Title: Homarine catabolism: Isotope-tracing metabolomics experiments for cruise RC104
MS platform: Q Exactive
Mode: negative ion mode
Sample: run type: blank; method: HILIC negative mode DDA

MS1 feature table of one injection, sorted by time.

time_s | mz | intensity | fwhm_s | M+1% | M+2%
487 | 151.0614 | 1.2e4 | 15 | - | -
488 | 150.0161 | 1.0e5 | 25 | - | -
488 | 161.0822 | 2.4e4 | 15 | - | -
488 | 187.0616 | 2.2e4 | 32 | - | -
489 | 172.0618 | 2.6e4 | 19 | - | -
489 | 125.8985 | 1.7e4 | 40 | - | -
491 | 106.9424 | 3.7e4 | 63 | - | -
491 | 61.0165 | 3.0e4 | 17 | - | -
491 | 96.9835 | 2.4e4 | 36 | - | -
491 | 211.0665 | 1.6e4 | 46 | - | -
491 | 273.0760 | 1.2e4 | 54 | - | -
492 | 119.0602 | 2.3e4 | 15 | - | -
492 | 138.9403 | 2.0e4 | 38 | - | -
493 | 144.0654 | 1.3e4 | 12 | - | -
493 | 267.8997 | 1.3e4 | 11 | - | -
493 | 62.9841 | 1.2e4 | 28 | - | -
495 | 141.0002 | 6.7e4 | 19 | - | -
495 | 234.9944 | 1.7e4 | 13 | - | -
495 | 212.1238 | 1.7e4 | 23 | - | -
495 | 115.0055 | 1.3e4 | 39 | - | -
496 | 61.0044 | 1.3e4 | 16 | - | -
497 | 194.9389 | 2.3e4 | 91 | - | -
499 | 166.9564 | 5.5e4 | 131 | - | -
499 | 123.0187 | 1.9e4 | 62 | - | -
500 | 114.9004 | 3.4e4 | 75 | - | -
500 | 121.0282 | 2.0e4 | 23 | - | -
500 | 104.0242 | 1.6e4 | 14 | - | -
502 | 235.9531 | 3.9e4 | 65 | - | -
502 | 182.9304 | 2.1e4 | 15 | - | -
502 | 137.9855 | 1.9e4 | 15 | - | -
503 | 136.8618 | 2.6e4 | 14 | - | -
503 | 310.8774 | 1.6e4 | 36 | - | -
504 | 61.9979 | 2.6e4 | 36 | - | -
506 | 96.9761 | 7.8e4 | 197 | - | -
506 | 154.9463 | 2.4e4 | 70 | - | -
506 | 94.9124 | 1.4e4 | 38 | - | -
507 | 272.0184 | 2.4e4 | 127 | - | -
507 | 173.0459 | 2.0e4 | 34 | - | -
508 | 61.1149 | 9.1e4 | 12 | - | -
508 | 148.0505 | 7.8e4 | 7 | - | -
